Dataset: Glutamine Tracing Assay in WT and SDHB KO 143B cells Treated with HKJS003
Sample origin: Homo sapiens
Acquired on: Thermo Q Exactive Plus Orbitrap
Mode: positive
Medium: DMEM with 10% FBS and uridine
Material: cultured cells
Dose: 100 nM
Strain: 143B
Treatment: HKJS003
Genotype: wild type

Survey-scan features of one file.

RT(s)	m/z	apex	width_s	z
604	295.997	5.0e4	12	-
604	290.146	4.5e4	14	-
604	333.300	3.4e4	17	-
606	291.130	1.9e5	12	-
606	337.172	1.3e5	14	-
606	529.987	1.0e5	30	-
606	295.144	9.4e4	12	-
606	75.103	3.8e4	46	-
606	195.080	3.3e4	9	-
606	380.858	3.2e4	9	-
607	274.015	1.4e5	16	-
607	365.062	4.6e4	9	-
607	124.059	4.0e4	20	-
607	171.102	3.2e4	13	-
609	303.048	2.1e5	13	-
609	364.065	9.4e4	13	-
609	399.250	7.6e4	87	-
609	160.133	3.3e4	25	-
609	245.057	3.1e4	14	-
609	158.081	2.7e4	14	-
609	225.185	2.6e4	12	-
610	309.166	7.7e4	9	-
610	137.059	7.5e4	39	-
610	343.040	6.1e4	10	-
610	130.164	4.4e4	23	-
610	208.133	3.4e4	20	-
610	165.102	3.4e4	41	-
610	183.169	3.1e4	19	-
612	333.058	1.6e5	16	-
612	106.053	6.3e4	23	-
612	284.053	4.7e4	7	-
612	192.175	4.1e4	26	-
612	178.036	3.6e4	12	-
612	210.113	3.1e4	14	-
612	108.058	2.8e4	10	-
613	261.037	5.2e5	12	-
613	109.029	1.3e5	13	-
613	744.084	7.5e4	10	-
613	298.993	7.1e4	12	-
613	399.145	3.7e4	16	-
615	98.985	4.4e5	13	-
615	207.006	3.5e5	12	-
615	432.112	2.7e5	13	-
615	278.064	2.6e5	12	-
615	521.067	1.5e5	10	-
615	356.169	1.0e5	10	-
615	543.050	9.4e4	10	-
615	402.978	8.7e4	16	-
615	440.963	6.7e4	13	-
615	565.031	6.1e4	7	-
615	339.014	4.1e4	7	-
615	483.015	4.1e4	10	-
615	449.077	3.6e4	6	-
615	287.088	3.5e4	7	-
615	101.060	3.1e4	12	-
616	148.061	4.2e5	12	-
616	327.080	2.5e5	10	-
616	140.011	2.3e5	13	-
616	427.095	1.7e5	12	-
616	433.109	1.7e5	12	-
616	355.173	1.4e5	13	-
616	311.112	1.0e5	14	-
616	454.094	6.2e4	7	-
616	91.055	5.4e4	20	-
616	384.072	5.1e4	7	-
616	428.093	5.0e4	7	-
616	360.996	4.7e4	12	-
616	351.069	4.5e4	9	-
616	304.025	4.4e4	6	-
616	158.137	3.6e4	30	-
616	560.471	3.3e4	7	-
616	163.054	2.3e4	13	-
617	144.048	3.1e5	35	-
617	310.115	2.1e5	12	-
617	343.054	3.5e4	7	-
617	266.109	3.4e4	23	-
617	259.191	3.4e4	43	-
617	100.040	2.5e4	19	-
619	289.131	2.5e5	10	-
619	283.117	1.4e5	10	-
619	284.114	5.9e4	10	-
620	288.134	4.3e5	12	-
620	175.144	2.5e5	16	-
620	277.103	9.7e4	13	-
620	282.120	4.4e4	6	-
620	130.164	4.4e4	14	-
620	139.098	4.3e4	36	-
620	118.091	4.2e4	12	-
620	211.133	3.1e4	16	-
622	405.023	9.1e4	12	-
622	140.986	4.6e4	41	-
622	163.098	4.2e4	45	-
622	131.156	3.5e4	55	-
622	313.176	3.3e4	16	-
622	133.086	3.2e4	25	-
623	123.075	6.3e4	38	-
623	243.074	5.6e4	26	-
623	404.026	4.2e4	7	-
623	281.939	4.1e4	19	-
623	442.147	4.1e4	9	-
623	225.185	3.5e4	10	-
623	97.040	3.5e4	41	-
623	167.093	3.4e4	46	-
623	111.044	3.2e4	13	-
625	336.140	1.2e5	12	-
625	291.083	8.1e4	12	-
625	290.146	7.5e4	14	-
625	380.858	5.4e4	23	-
625	167.118	3.4e4	13	-
625	399.161	3.2e4	26	-
625	262.140	2.9e4	9	-
626	300.984	8.6e4	75	-
626	278.910	7.6e4	26	-
626	134.045	6.4e4	12	-
626	278.881	3.8e4	17	-
626	335.932	3.3e4	17	-
628	313.065	6.4e4	7	-
628	379.916	4.9e4	26	-
628	91.055	4.7e4	6	-
628	111.075	4.2e4	35	-
628	240.925	4.1e4	22	-
628	560.471	3.8e4	20	-
628	107.079	3.1e4	28	-
629	398.169	1.4e5	29	1
629	298.097	8.2e4	28	-
629	218.984	5.9e4	64	-
629	158.922	5.5e4	19	-
629	250.094	3.0e4	29	-
629	322.874	3.0e4	10	-
629	212.085	2.4e4	12	-
630	300.892	8.3e4	25	-
630	236.957	5.2e4	39	-
630	746.098	5.0e4	10	-
630	145.097	4.6e4	158	-
630	259.957	4.1e4	22	-
630	222.112	3.8e4	20	-
630	89.108	3.7e4	32	-
630	197.154	3.1e4	20	-
630	358.876	2.9e4	20	-
630	163.075	2.9e4	17	-
630	100.040	2.5e4	10	-
632	158.986	9.7e4	42	-
632	237.955	7.9e4	46	-
632	655.165	4.1e4	13	-
632	192.175	3.5e4	39	-
632	345.098	3.3e4	7	-
632	223.955	3.2e4	16	-
632	198.944	3.2e4	7	-
632	200.201	2.4e4	17	-
633	142.948	4.2e5	29	-
633	203.007	2.8e5	79	1
633	156.991	2.1e5	48	-
633	484.277	2.0e5	16	1
633	220.925	1.1e5	22	-
633	183.975	1.1e5	26	-
633	340.081	8.3e4	12	-
633	656.163	4.6e4	14	-
633	139.988	4.3e4	23	-
633	190.183	4.3e4	43	-
633	200.128	3.4e4	7	-
633	149.082	3.2e4	23	-
633	250.051	3.1e4	16	-
633	272.222	2.8e4	13	-
635	335.090	1.3e5	39	-
635	164.930	1.3e5	23	-
635	262.907	1.2e5	23	-
635	330.073	1.2e5	41	-
635	91.055	5.9e4	9	-
635	650.148	5.7e4	19	-
635	122.007	4.8e4	17	-
635	137.082	4.8e4	133	-
635	132.056	4.3e4	83	-
635	72.045	4.2e4	104	-
635	536.373	3.4e4	10	-
635	377.229	3.0e4	10	-
636	651.146	5.7e4	17	-
636	198.017	3.3e4	19	-
636	394.017	3.1e4	20	-
636	258.206	3.1e4	29	-
638	118.082	4.6e4	68	-
638	114.055	3.7e4	94	-
638	138.066	3.5e4	28	-
638	84.064	3.5e4	36	-
638	220.206	3.0e4	25	-
638	313.321	2.8e4	9	-
639	238.038	1.1e5	10	-
639	128.954	8.2e4	23	-
639	201.973	7.8e4	28	-
639	399.034	4.2e4	26	-
639	143.040	4.0e4	23	-
639	130.163	3.6e4	10	-
639	128.082	3.1e4	74	-
641	143.118	3.6e4	68	-
641	125.096	3.1e4	16	-
641	313.176	2.9e4	15	-
641	127.112	2.6e4	10	-
642	91.054	5.2e4	15	-
642	163.098	3.8e4	7	-
642	106.087	3.7e4	36	-
644	146.165	2.4e5	26	-
644	225.173	9.0e4	17	-
644	312.105	4.7e4	44	-
644	130.164	4.6e4	10	-
644	70.049	3.9e4	28	-
644	124.059	3.8e4	25	-
645	205.155	1.6e5	12	-
645	646.173	1.5e5	13	1
645	288.134	8.6e4	12	-
645	287.137	5.9e4	10	-
645	129.139	5.9e4	35	-
645	662.141	3.5e4	10	-
645	183.102	3.5e4	33	-
645	160.133	3.5e4	23	-
645	132.166	3.2e4	33	-
645	208.133	2.7e4	9	-
646	640.159	2.0e5	13	-
646	277.103	1.9e5	10	-
646	641.157	1.7e5	13	1
646	622.188	1.6e5	12	-
646	645.176	1.3e5	12	-
646	188.176	6.8e4	48	-
646	669.079	6.3e4	13	-
646	309.166	4.9e4	9	-
646	399.145	4.5e4	28	-
646	282.120	4.3e4	7	-
646	166.098	3.3e4	19	-
646	142.098	3.2e4	13	-
648	613.160	5.0e5	12	-
648	614.158	3.3e5	12	1
648	675.094	2.5e5	13	-
648	676.091	2.3e5	15	1
648	681.108	1.8e5	15	-
648	674.096	1.8e5	13	-
648	679.113	1.4e5	16	-
648	617.172	1.0e5	12	-
648	259.093	7.4e4	10	-
648	635.142	6.4e4	13	-
648	309.592	5.4e4	10	-
648	130.154	5.0e4	84	-
648	636.140	4.3e4	9	-
648	120.091	3.3e4	32	-
648	160.097	2.8e4	12	-
648	145.170	2.6e4	7	-
649	680.110	2.2e5	15	-
649	682.105	1.3e5	12	1
649	262.051	1.1e5	16	-
649	670.078	6.0e4	15	-
649	206.654	5.2e4	17	-
649	97.085	4.4e4	36	-
649	185.184	3.1e4	17	-
649	279.102	3.1e4	23	-
649	316.101	3.0e4	16	-
649	186.124	2.9e4	29	-
649	74.077	2.7e4	46	-
651	263.088	2.4e5	15	-
651	245.077	1.2e5	13	-
651	671.076	5.6e4	16	-
651	268.104	5.0e4	13	-
651	252.082	4.1e4	9	-
651	213.094	3.4e4	15	-
652	106.053	5.1e4	132	-
652	253.079	4.8e4	9	-
652	254.082	4.1e4	6	-
652	150.128	3.6e4	64	-
654	249.072	5.3e5	13	1
654	206.152	1.9e5	17	-
654	277.032	6.4e4	17	-
654	202.997	5.2e4	13	-
654	214.099	5.1e4	148	-
654	91.071	4.4e4	30	-
654	244.191	4.1e4	128	-
654	205.086	3.5e4	9	-
654	285.069	2.9e4	12	-
655	131.163	5.1e5	10	-
655	259.021	2.2e5	17	-
655	523.972	1.3e5	15	-
655	271.054	8.7e4	13	-
655	250.069	5.9e4	12	-
655	322.090	5.3e4	19	-
655	524.956	5.0e4	6	-
655	626.904	4.7e4	10	-
655	197.154	3.9e4	48	-
655	129.055	3.5e4	9	-
655	552.002	3.4e4	13	-
655	130.163	3.3e4	6	-
655	171.102	3.3e4	45	-
657	547.972	3.5e5	15	1
657	530.034	3.3e5	13	1
657	506.959	2.4e5	17	-
657	506.944	1.7e5	13	1
657	142.939	1.0e5	15	-
657	166.015	8.5e4	13	-
657	604.923	7.5e4	12	-
657	244.024	4.9e4	15	-
657	118.091	4.2e4	16	-
657	257.153	3.8e4	46	-
657	561.970	3.0e4	7	-
657	169.097	3.0e4	39	-
657	358.234	2.8e4	17	-
657	127.076	2.5e4	13	-
658	552.017	5.1e4	12	-
658	183.965	4.9e4	13	-
658	97.065	4.1e4	15	-
659	299.014	9.4e4	20	-
659	528.942	8.0e4	16	-
659	130.164	4.6e4	20	-
659	444.032	4.6e4	38	-
659	182.118	4.1e4	52	-
659	164.921	3.7e4	10	-
659	310.009	3.5e4	7	-
659	170.081	2.4e4	10	-
661	331.007	4.3e4	10	-
661	297.057	4.1e4	13	-
661	375.224	3.6e4	6	-
662	118.082	4.0e4	23	-
662	228.196	3.3e4	23	-
662	124.059	3.3e4	26	-
662	161.096	3.1e4	15	-
664	158.081	3.6e4	77	-
664	298.187	3.6e4	9	-
665	289.981	3.0e4	10	-
667	708.512	1.2e5	10	-
667	314.269	1.1e5	6	-
667	482.406	5.3e4	157	-
667	526.432	5.0e4	17	-
667	436.342	3.7e4	80	-
667	175.090	3.1e4	48	-
667	420.332	2.5e4	9	-
667	446.028	2.5e4	23	-
667	279.102	2.4e4	9	-
668	133.099	5.7e4	7	-
668	406.949	5.6e4	36	-
668	198.149	2.4e4	31	-
670	362.985	3.1e5	23	-
670	322.993	2.1e5	22	-
670	341.004	1.3e5	23	-
670	400.970	7.2e4	23	-
670	358.234	3.8e4	16	-
670	225.185	3.7e4	48	-
670	165.102	3.4e4	73	-
670	344.072	3.0e4	13	-
670	200.201	2.9e4	19	-
670	117.067	2.3e4	15	-
671	384.967	1.6e5	35	-
671	386.061	1.1e5	19	-
671	440.963	5.4e4	28	-
671	606.085	4.7e4	6	-
671	422.952	4.2e4	23	-
671	313.321	3.5e4	16	-
671	255.232	3.4e4	20	-
671	460.950	3.3e4	15	-
671	400.941	3.1e4	26	-
671	198.113	3.0e4	12	-
671	272.186	2.9e4	16	-
671	173.129	2.8e4	9	-
671	172.146	2.6e4	19	-
673	483.992	1.5e5	16	-
673	403.998	5.1e4	10	-
673	164.128	4.0e4	20	-
673	127.123	3.5e4	22	-
673	106.087	3.3e4	15	-
673	120.091	3.2e4	23	-
673	560.471	2.9e4	9	-
673	272.222	2.8e4	26	-
674	484.990	4.1e5	15	1
674	345.080	2.1e5	62	-
674	130.164	5.4e4	13	-
674	112.051	5.0e4	77	-
674	118.091	4.7e4	23	-
674	208.133	3.5e4	25	-
674	188.176	3.2e4	42	-
674	171.157	2.9e4	13	-
674	144.048	2.9e4	13	-
674	507.960	2.8e4	12	-
674	313.176	2.7e4	13	-
675	100.040	3.6e4	15	-
675	89.073	2.5e4	19	-
677	123.092	2.9e4	20	-
677	214.180	2.7e4	30	-
678	107.071	3.7e4	38	-
678	248.237	3.2e4	39	-
678	536.374	3.1e4	23	-
678	188.107	2.8e4	13	-
680	177.087	8.0e4	20	-
681	131.163	5.5e5	10	-
681	237.185	4.4e4	87	-
681	186.124	3.1e4	10	-
681	169.122	2.7e4	7	-
683	143.118	3.4e4	28	-
683	75.103	3.3e4	46	-
683	166.098	3.3e4	23	-
684	227.201	3.7e4	70	-
684	170.081	3.1e4	20	-
684	239.164	2.5e4	9	-
686	115.087	3.7e5	22	-
686	70.066	2.2e5	233	-
686	216.160	4.6e4	75	-
686	178.086	3.2e4	13	-
686	97.085	3.1e4	41	-
686	304.176	2.9e4	30	-
